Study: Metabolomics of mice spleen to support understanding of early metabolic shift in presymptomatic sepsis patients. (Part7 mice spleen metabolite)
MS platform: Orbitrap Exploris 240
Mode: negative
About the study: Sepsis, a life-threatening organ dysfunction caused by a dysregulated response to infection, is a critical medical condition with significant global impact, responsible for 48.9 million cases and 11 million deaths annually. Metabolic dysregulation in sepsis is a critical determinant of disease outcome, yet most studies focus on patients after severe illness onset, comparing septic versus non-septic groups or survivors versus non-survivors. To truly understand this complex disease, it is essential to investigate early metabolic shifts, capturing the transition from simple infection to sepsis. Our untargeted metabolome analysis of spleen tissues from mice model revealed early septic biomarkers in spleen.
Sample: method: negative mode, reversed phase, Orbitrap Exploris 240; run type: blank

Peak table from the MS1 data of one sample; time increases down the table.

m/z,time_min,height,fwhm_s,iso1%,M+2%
199.851,13.77,4.5e4,11,-,-
222.841,13.77,4.1e4,20,-,-
218.868,13.77,3.9e4,13,-,-
228.897,13.77,3.9e4,45,-,-
191.946,13.77,3.8e4,8,-,-
182.902,13.77,3.8e4,12,-,-
426.829,13.77,3.8e4,18,-,-
159.947,13.77,3.6e4,10,-,-
178.961,13.77,3.4e4,10,-,-
464.803,13.77,3.3e4,3,-,-
236.920,13.77,2.9e4,32,-,-
237.959,13.77,2.6e4,5,-,-
482.811,13.77,2.4e4,11,-,-
174.961,13.77,2.3e4,6,-,-
162.934,13.78,4.2e4,38,-,-
155.897,13.78,3.5e4,7,-,-
147.942,13.78,3.5e4,17,-,-
369.877,13.78,3.3e4,7,-,-
553.876,13.78,3.3e4,9,-,-
262.858,13.78,3.1e4,32,-,-
509.797,13.78,2.7e4,9,-,-
597.790,13.78,2.6e4,13,-,-
186.114,13.78,2.6e4,5,-,-
100.936,13.78,2.6e4,10,-,-
630.764,13.78,2.6e4,7,-,-
617.767,13.79,3.9e4,14,-,-
193.997,13.79,3.1e4,8,-,-
325.907,13.79,2.9e4,5,-,-
404.954,13.81,4.1e4,12,-,-
641.777,13.81,2.6e4,5,-,-
579.814,13.81,2.4e4,7,-,-
172.894,13.82,3.7e4,53,-,-
488.779,13.82,3.2e4,3,-,-
324.908,13.82,2.8e4,16,-,-
498.849,13.82,2.4e4,9,-,-
130.984,13.83,3.4e4,10,-,-
454.135,13.83,3.0e4,17,-,-
349.867,13.84,5.1e4,72,-,-
535.807,13.84,3.6e4,5,-,-
544.819,13.84,3.6e4,3,-,-
522.776,13.84,3.2e4,5,-,-
181.977,13.84,3.2e4,6,-,-
328.890,13.84,3.1e4,3,-,-
539.826,13.84,2.7e4,5,-,-
466.795,13.84,2.5e4,9,-,-
141.936,13.85,3.1e4,16,-,-
616.768,13.85,3.0e4,4,-,-
355.849,13.85,2.6e4,6,-,-
203.074,13.85,2.4e4,7,-,-
367.877,13.86,3.5e4,5,-,-
246.908,13.86,3.3e4,18,-,-
344.864,13.86,3.2e4,13,-,-
320.834,13.86,2.8e4,8,-,-
100.936,13.86,2.7e4,4,-,-
321.872,13.86,2.6e4,12,-,-
308.864,13.87,4.1e4,16,-,-
221.842,13.87,3.5e4,13,-,-
209.928,13.87,2.8e4,7,-,-
128.871,13.87,2.6e4,7,-,-
342.825,13.87,2.5e4,9,-,-
257.906,13.87,2.4e4,7,-,-
190.923,13.88,3.1e4,4,-,-
276.896,13.88,2.8e4,19,-,-
333.864,13.88,2.6e4,6,-,-
318.798,13.89,2.9e4,7,-,-
244.884,13.89,2.9e4,7,-,-
271.874,13.90,4.7e4,86,-,-
305.870,13.90,3.8e4,62,-,-
679.705,13.90,3.7e4,19,-,-
224.909,13.90,3.6e4,13,-,-
319.890,13.90,3.5e4,8,-,-
136.892,13.90,2.9e4,9,-,-
142.929,13.90,2.5e4,3,-,-
305.910,13.90,2.2e4,5,-,-
114.949,13.91,3.7e4,17,-,-
192.890,13.91,3.3e4,9,-,-
235.827,13.91,3.3e4,8,-,-
238.858,13.91,3.0e4,5,-,-
179.903,13.93,2.3e4,4,-,-
544.819,13.94,3.9e4,4,-,-
191.843,13.94,3.3e4,15,-,-
462.878,13.95,6.5e4,7,-,-
793.691,13.95,4.2e4,28,-,-
532.788,13.95,3.2e4,10,-,-
519.778,13.96,3.7e4,28,-,-
418.846,13.96,3.6e4,15,-,-
178.904,13.96,3.6e4,5,-,-
188.888,13.96,3.4e4,7,-,-
644.850,13.96,2.9e4,13,-,-
538.801,13.96,2.5e4,3,-,-
474.781,13.97,4.3e4,44,-,-
189.940,13.97,2.8e4,9,-,-
166.994,13.98,4.1e4,29,-,-
257.920,13.98,3.6e4,11,-,-
722.793,13.98,3.6e4,11,-,-
173.876,13.98,3.6e4,15,-,-
136.872,13.98,3.5e4,7,-,-
248.922,13.98,3.3e4,28,-,-
208.977,13.98,3.3e4,8,-,-
135.895,13.98,3.3e4,4,-,-
117.000,13.98,3.1e4,9,-,-
261.881,13.98,3.1e4,12,-,-
199.887,13.98,3.0e4,7,-,-
602.765,13.98,2.7e4,14,-,-
134.988,13.98,2.7e4,5,-,-
102.957,13.98,2.5e4,5,-,-
397.138,13.99,4.8e4,33,-,-
350.858,13.99,4.4e4,5,-,-
328.890,13.99,3.3e4,18,-,-
155.897,13.99,3.2e4,18,-,-
660.709,13.99,2.7e4,7,-,-
367.877,13.99,2.5e4,5,-,-
304.914,14.00,5.8e4,5,-,-
553.876,14.00,4.0e4,5,-,-
100.936,14.00,3.1e4,5,-,-
778.710,14.00,3.0e4,6,-,-
336.846,14.00,2.9e4,18,-,-
321.889,14.00,2.8e4,5,-,-
123.911,14.00,2.8e4,5,-,-
116.907,14.00,2.4e4,7,-,-
507.876,14.01,3.9e4,7,-,-
250.884,14.01,3.7e4,15,-,-
790.695,14.01,3.6e4,22,-,-
327.906,14.01,3.3e4,6,-,-
488.779,14.01,2.7e4,10,-,-
136.906,14.02,4.2e4,22,-,-
669.750,14.02,3.4e4,16,-,-
624.707,14.02,3.2e4,5,-,-
191.937,14.02,2.7e4,9,-,-
176.949,14.03,4.0e4,42,-,-
204.974,14.03,3.9e4,33,-,-
557.871,14.03,3.8e4,32,-,-
433.872,14.03,2.9e4,6,-,-
175.962,14.05,6.1e4,9,-,-
218.952,14.05,4.3e4,110,-,-
182.902,14.05,3.0e4,5,-,-
190.923,14.05,3.0e4,8,-,-
466.796,14.05,2.8e4,5,-,-
405.849,14.05,2.3e4,7,-,-
195.855,14.06,3.1e4,18,-,-
146.943,14.06,2.6e4,6,-,-
256.921,14.06,2.6e4,11,-,-
128.871,14.06,2.6e4,5,-,-
276.896,14.07,4.1e4,12,-,-
320.833,14.07,3.6e4,6,-,-
657.718,14.07,3.0e4,4,-,-
588.820,14.07,2.8e4,9,-,-
541.824,14.08,3.7e4,9,-,-
464.803,14.08,3.7e4,29,-,-
318.798,14.08,3.7e4,18,-,-
306.908,14.08,3.6e4,23,-,-
186.114,14.08,2.6e4,7,-,-
390.873,14.09,4.1e4,12,-,-
147.939,14.09,3.9e4,10,-,-
238.859,14.09,3.4e4,9,-,-
494.815,14.09,2.6e4,9,-,-
321.889,14.09,2.5e4,9,-,-
165.894,14.10,4.7e4,39,-,-
187.873,14.10,3.4e4,12,-,-
218.868,14.10,3.3e4,24,-,-
141.936,14.10,2.9e4,7,-,-
251.938,14.11,4.3e4,70,-,-
172.894,14.11,3.5e4,14,-,-
407.879,14.11,3.1e4,5,-,-
388.889,14.11,2.3e4,12,-,-
324.835,14.12,3.5e4,11,-,-
231.871,14.14,3.7e4,58,-,-
203.074,14.14,3.4e4,20,-,-
168.836,14.14,3.3e4,28,-,-
337.876,14.14,2.3e4,4,-,-
349.904,14.16,4.5e4,21,-,-
611.717,14.16,3.9e4,31,-,-
210.916,14.16,3.4e4,13,-,-
594.838,14.16,3.2e4,5,-,-
101.981,14.16,3.0e4,7,-,-
219.846,14.17,4.9e4,72,-,-
378.845,14.17,3.2e4,5,-,-
579.814,14.17,3.1e4,15,-,-
481.793,14.17,2.9e4,5,-,-
318.891,14.17,2.6e4,8,-,-
173.876,14.18,3.5e4,5,-,-
100.953,14.18,3.3e4,11,-,-
134.988,14.18,2.9e4,5,-,-
451.808,14.19,3.5e4,6,-,-
187.098,14.19,2.8e4,11,-,-
180.919,14.19,2.5e4,5,-,-
182.902,14.20,4.4e4,13,-,-
592.763,14.20,3.3e4,8,-,-
261.881,14.20,3.1e4,9,-,-
321.872,14.20,2.9e4,5,-,-
152.978,14.20,2.4e4,5,-,-
181.977,14.20,2.4e4,6,-,-
289.895,14.21,3.7e4,11,-,-
191.946,14.21,3.5e4,13,-,-
527.808,14.21,3.2e4,6,-,-
657.717,14.21,3.0e4,5,-,-
369.877,14.22,2.6e4,8,-,-
157.863,14.23,4.0e4,21,-,-
244.884,14.23,3.6e4,23,-,-
141.868,14.23,3.3e4,6,-,-
538.802,14.23,3.2e4,13,-,-
147.939,14.23,3.1e4,4,-,-
418.846,14.23,2.7e4,6,-,-
193.997,14.23,2.7e4,3,-,-
602.765,14.23,2.2e4,6,-,-
210.867,14.24,4.5e4,22,-,-
690.750,14.24,3.7e4,5,-,-
319.890,14.24,3.4e4,11,-,-
437.813,14.24,3.4e4,14,-,-
117.000,14.24,3.2e4,6,-,-
398.887,14.25,2.9e4,5,-,-
538.826,14.25,2.5e4,9,-,-
114.949,14.27,6.1e4,13,-,-
235.827,14.27,5.5e4,4,-,-
468.816,14.27,5.0e4,34,-,-
142.929,14.27,4.6e4,41,-,-
131.935,14.27,4.6e4,19,-,-
199.851,14.27,4.6e4,17,-,-
229.862,14.27,4.4e4,7,-,-
115.957,14.27,3.5e4,9,-,-
135.895,14.27,3.4e4,13,-,-
342.825,14.27,3.3e4,4,-,-
462.878,14.28,7.0e4,6,-,-
222.841,14.28,5.3e4,5,-,-
397.138,14.28,4.1e4,17,-,-
285.853,14.28,3.6e4,32,-,-
86.947,14.28,3.6e4,43,-,-
678.796,14.28,3.4e4,16,-,-
171.932,14.28,2.8e4,3,-,-
325.907,14.29,4.0e4,26,-,-
271.874,14.29,3.9e4,24,-,-
550.800,14.29,3.1e4,3,-,-
117.929,14.29,2.9e4,5,-,-
324.908,14.30,4.1e4,21,-,-
186.934,14.30,3.8e4,34,-,-
340.203,14.30,3.7e4,7,-,-
535.807,14.30,3.1e4,7,-,-
553.876,14.30,2.9e4,7,-,-
672.780,14.31,4.3e4,64,-,-
309.857,14.31,3.9e4,44,-,-
407.879,14.31,3.2e4,5,-,-
522.776,14.31,2.7e4,8,-,-
206.855,14.32,3.5e4,43,-,-
617.768,14.32,3.4e4,7,-,-
304.915,14.33,5.7e4,20,-,-
330.899,14.33,3.7e4,26,-,-
294.880,14.33,3.6e4,12,-,-
174.961,14.33,2.9e4,9,-,-
482.811,14.33,2.1e4,5,-,-
390.873,14.34,6.3e4,15,-,-
463.890,14.34,4.5e4,64,-,-
102.942,14.34,3.1e4,7,-,-
147.942,14.34,2.8e4,9,-,-
444.106,14.35,5.9e4,18,-,-
288.936,14.35,4.9e4,85,-,-
541.824,14.35,3.8e4,12,-,-
193.839,14.35,3.5e4,30,-,-
419.240,14.35,3.4e4,7,-,-
293.179,14.35,3.2e4,11,-,-
498.139,14.35,2.8e4,7,-,-
611.718,14.35,2.3e4,3,-,-
461.216,14.36,5.0e4,12,-,-
89.941,14.36,4.3e4,15,-,-
404.954,14.36,4.3e4,33,-,-
257.920,14.36,4.0e4,22,-,-
162.934,14.36,3.3e4,3,-,-
248.922,14.38,3.8e4,38,-,-
349.903,14.38,3.1e4,7,-,-
437.814,14.38,2.7e4,6,-,-
414.851,14.39,5.1e4,30,-,-
576.863,14.39,4.7e4,61,-,-
176.949,14.39,3.7e4,15,-,-
306.925,14.39,3.6e4,6,-,-
156.895,14.39,3.5e4,36,-,-
327.831,14.39,3.5e4,13,-,-
690.750,14.39,3.0e4,4,-,-
144.929,14.39,2.5e4,6,-,-
473.191,14.40,6.2e4,16,-,-
184.890,14.40,4.2e4,14,-,-
339.808,14.40,4.1e4,10,-,-
403.165,14.40,3.9e4,8,-,-
134.875,14.40,3.7e4,6,-,-
553.877,14.40,3.2e4,4,-,-
426.172,14.41,6.5e4,7,-,-
452.182,14.41,5.7e4,9,-,-
474.781,14.41,4.2e4,20,-,-
501.155,14.41,3.8e4,9,-,-
561.866,14.41,2.8e4,5,-,-
292.883,14.41,2.7e4,4,-,-
520.910,14.41,2.5e4,5,-,-
633.166,14.42,6.1e4,15,-,-
445.239,14.42,5.9e4,14,-,-
342.854,14.42,4.9e4,61,-,-
712.459,14.42,4.7e4,12,-,-
112.988,14.42,3.8e4,7,-,-
444.879,14.42,3.7e4,7,-,-
388.890,14.42,3.3e4,5,-,-
324.835,14.42,3.2e4,14,-,-
229.862,14.42,3.2e4,6,-,-
337.876,14.42,2.7e4,7,-,-
385.163,14.43,4.0e4,27,-,-
451.187,14.43,4.0e4,9,-,-
410.198,14.43,3.8e4,10,-,-
582.881,14.43,3.7e4,68,-,-
678.797,14.43,3.6e4,9,-,-
220.945,14.43,3.4e4,12,-,-
262.859,14.43,3.1e4,16,-,-
230.905,14.43,2.6e4,7,-,-
446.103,14.44,7.1e4,12,-,-
487.170,14.44,6.7e4,13,-,-
575.125,14.44,4.8e4,16,-,-
442.152,14.44,4.7e4,7,-,-
131.944,14.44,4.6e4,64,-,-
328.890,14.44,4.4e4,39,-,-
404.161,14.44,4.1e4,9,-,-
135.895,14.44,3.9e4,5,-,-
171.932,14.44,3.8e4,10,-,-
538.186,14.44,3.8e4,7,-,-
195.855,14.44,3.8e4,9,-,-
287.939,14.44,3.6e4,3,-,-
344.864,14.44,3.3e4,14,-,-
597.790,14.44,3.1e4,20,-,-
276.896,14.44,3.1e4,18,-,-
234.932,14.44,3.1e4,6,-,-
350.858,14.44,2.8e4,5,-,-
175.962,14.45,6.5e4,14,-,-
202.929,14.45,4.3e4,26,-,-
89.941,14.45,3.5e4,7,-,-
191.946,14.45,3.5e4,24,-,-
250.884,14.45,3.1e4,12,-,-
535.807,14.45,2.9e4,12,-,-
214.880,14.45,2.7e4,5,-,-
440.155,14.46,6.3e4,14,-,-
594.837,14.46,4.0e4,11,-,-
503.156,14.46,3.8e4,12,-,-
203.074,14.46,3.4e4,8,-,-
790.696,14.46,2.7e4,5,-,-
462.877,14.47,6.7e4,19,-,-
348.839,14.47,2.6e4,7,-,-
518.831,14.48,4.7e4,44,-,-
538.801,14.48,4.1e4,9,-,-
141.936,14.48,4.0e4,16,-,-
251.915,14.48,3.9e4,73,-,-
168.836,14.48,3.9e4,16,-,-
340.203,14.48,3.6e4,8,-,-
565.096,14.48,2.6e4,4,-,-
124.891,14.50,4.1e4,69,-,-
384.874,14.50,3.8e4,11,-,-
297.864,14.50,3.5e4,8,-,-
579.811,14.50,3.2e4,5,-,-
244.884,14.50,3.1e4,18,-,-
147.939,14.51,3.8e4,22,-,-
355.849,14.51,3.5e4,21,-,-
544.818,14.52,4.5e4,53,-,-
136.872,14.52,4.1e4,25,-,-
519.778,14.52,3.3e4,10,-,-
290.890,14.52,3.2e4,7,-,-
306.908,14.52,2.7e4,4,-,-
257.920,14.52,2.6e4,6,-,-
294.880,14.54,4.1e4,21,-,-
101.981,14.54,3.2e4,7,-,-
167.923,14.54,2.8e4,9,-,-
728.812,14.54,2.5e4,5,-,-
189.940,14.55,3.5e4,14,-,-
117.000,14.55,3.1e4,5,-,-
679.706,14.55,3.1e4,19,-,-
102.942,14.55,3.0e4,10,-,-
349.903,14.56,4.2e4,17,-,-
744.784,14.56,2.8e4,7,-,-
123.911,14.56,2.6e4,7,-,-
541.824,14.57,4.4e4,7,-,-
517.779,14.57,3.5e4,9,-,-
778.712,14.57,3.3e4,6,-,-
100.953,14.57,2.8e4,9,-,-
507.834,14.57,2.7e4,7,-,-
365.885,14.58,4.1e4,14,-,-
464.803,14.58,3.9e4,26,-,-
756.741,14.58,3.6e4,7,-,-
500.784,14.58,2.7e4,8,-,-
407.879,14.59,3.8e4,16,-,-
319.890,14.59,3.2e4,16,-,-
204.974,14.59,3.0e4,5,-,-
191.843,14.59,2.8e4,4,-,-
644.850,14.59,2.4e4,10,-,-
189.889,14.59,2.3e4,4,-,-
289.895,14.61,3.4e4,28,-,-
527.808,14.62,4.2e4,7,-,-
181.907,14.62,4.1e4,9,-,-
343.893,14.62,3.1e4,20,-,-
426.104,14.62,2.9e4,10,-,-
321.872,14.62,2.9e4,9,-,-
228.897,14.62,2.8e4,5,-,-
306.908,14.63,3.3e4,5,-,-
292.883,14.63,3.2e4,7,-,-
297.925,14.64,4.4e4,9,-,-
597.790,14.64,4.0e4,5,-,-
147.942,14.64,3.0e4,11,-,-
690.750,14.65,3.4e4,11,-,-
195.855,14.65,3.3e4,20,-,-
246.908,14.65,3.3e4,7,-,-
